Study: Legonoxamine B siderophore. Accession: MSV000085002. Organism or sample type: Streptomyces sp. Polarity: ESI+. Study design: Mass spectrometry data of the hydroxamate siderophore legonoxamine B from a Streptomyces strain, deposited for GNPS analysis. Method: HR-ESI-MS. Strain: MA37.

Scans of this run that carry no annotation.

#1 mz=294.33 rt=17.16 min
{"mzs": [73.58,80.09,83.04,87.45,87.46,87.48,87.49,87.50,87.51,89.93,90.21,184.07,196.67,196.69,196.74,196.77,196.82,196.86,196.90,201.98,202.25,202.33,202.41,221.84,250.71,251.05,284.88,294.31],
 "intensities": [12,2,6,5,4,9,4,4,2,3,3,3,2,2,12,6,34,5,11,4,15,57,15,100,2,2,3,44]}

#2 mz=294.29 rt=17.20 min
{"mzs": [83.04,87.45,87.47,87.48,87.49,87.50,90.16,95.75,126.07,183.92,184.14,196.74,196.77,196.79,196.82,196.85,196.87,196.90,196.96,202.25,202.33,202.41,202.50,221.83,266.78,294.31,294.34,294.41],
 "intensities": [7,7,8,3,3,5,2,2,3,3,3,10,8,2,33,4,4,10,3,18,57,16,3,100,3,48,14,3]}

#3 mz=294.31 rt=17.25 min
{"mzs": [70.45,73.57,80.18,81.09,82.32,83.04,87.45,87.46,87.47,87.50,92.65,95.56,99.92,133.90,182.77,196.74,196.77,196.82,196.86,196.90,196.96,202.24,202.33,202.41,221.84,294.21,294.26,294.29],
 "intensities": [2,16,2,2,2,5,5,2,9,5,2,2,2,2,2,11,5,34,4,11,2,15,57,14,100,2,4,49]}

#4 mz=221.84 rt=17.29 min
{"mzs": [68.02,69.81,73.58,83.04,87.45,87.47,87.50,92.91,119.39,155.72,183.49,184.06,196.66,196.69,196.73,196.77,196.81,196.86,196.89,200.19,202.25,202.33,202.41,209.77,221.79,221.81,221.84,221.88],
 "intensities": [2,2,16,4,7,9,5,2,2,2,3,3,3,3,11,6,33,5,12,2,15,58,14,2,3,4,100,3]}

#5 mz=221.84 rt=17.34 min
{"mzs": [61.38,63.65,68.05,73.56,73.57,75.88,83.04,87.45,87.48,98.63,134.98,157.11,158.82,171.79,183.78,184.14,190.26,195.32,196.74,196.82,196.90,202.33,221.84],
 "intensities": [2,2,2,5,14,2,5,4,10,2,2,2,2,3,2,4,2,2,10,34,11,59,100]}

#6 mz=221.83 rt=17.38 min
{"mzs": [53.85,55.94,66.05,73.57,79.91,83.04,87.45,87.48,87.50,100.70,105.98,112.15,113.70,148.09,165.05,183.70,196.77,196.82,196.90,202.24,202.33,221.83],
 "intensities": [2,2,3,16,2,7,4,10,6,3,2,2,3,3,2,3,9,33,9,15,56,100]}

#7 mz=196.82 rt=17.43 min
{"mzs": [51.63,55.46,56.29,58.07,63.97,71.46,73.58,73.58,83.04,87.45,87.47,87.49,87.50,89.93,110.01,126.25,140.95,142.74,143.48,183.88,184.51,196.72,196.74,196.77,196.82,196.85,196.86,196.90],
 "intensities": [7,50,7,6,7,9,47,14,16,14,30,9,16,8,7,7,8,7,7,6,7,7,34,23,100,12,18,33]}

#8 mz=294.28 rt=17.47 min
{"mzs": [73.57,73.58,82.67,83.04,87.45,87.47,87.50,89.92,123.16,140.96,184.07,184.14,184.21,196.74,196.77,196.82,196.87,196.90,202.16,202.24,202.33,202.41,220.41,221.79,221.84,294.24,294.26,294.30],
 "intensities": [2,16,3,6,3,9,5,3,3,3,3,3,3,8,7,33,3,10,3,15,56,15,3,4,100,5,3,46]}

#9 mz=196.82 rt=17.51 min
{"mzs": [55.46,55.46,62.50,73.56,73.57,73.58,78.04,83.04,87.45,87.47,87.48,87.50,90.21,91.97,113.72,115.49,144.52,169.82,184.07,196.69,196.74,196.77,196.82,196.85,196.87,196.90,196.96,196.98],
 "intensities": [8,46,7,9,47,12,8,16,16,27,7,11,8,8,8,7,7,9,7,8,29,25,100,10,16,29,10,11]}

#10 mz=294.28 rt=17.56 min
{"mzs": [73.57,83.04,87.45,87.47,87.49,87.50,94.56,96.75,119.46,157.46,183.92,196.74,196.77,196.82,196.86,196.90,202.25,202.33,202.42,221.84,221.86,221.87,262.11,272.22,277.04,294.24,294.29,294.37],
 "intensities": [18,6,4,10,3,5,3,3,2,3,3,11,7,34,7,11,15,57,14,100,3,4,2,3,2,4,48,3]}

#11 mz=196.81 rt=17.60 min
{"mzs": [51.41,55.46,55.46,62.59,68.93,73.57,73.58,83.04,84.26,87.45,87.46,87.47,87.49,87.50,122.49,127.18,161.67,184.06,184.13,191.87,196.74,196.77,196.78,196.82,196.84,196.87,196.90,196.96],
 "intensities": [7,52,7,7,7,8,47,15,7,15,9,26,8,11,7,9,7,9,9,7,31,21,7,100,13,17,33,8]}

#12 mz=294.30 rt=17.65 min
{"mzs": [73.58,78.75,83.04,83.76,87.45,87.47,87.50,89.93,110.15,159.77,168.87,183.70,196.69,196.74,196.82,196.90,202.33,209.96,221.83,279.79,288.99,294.30],
 "intensities": [14,2,7,3,5,10,4,3,3,3,2,3,3,10,33,11,57,2,100,2,2,49]}
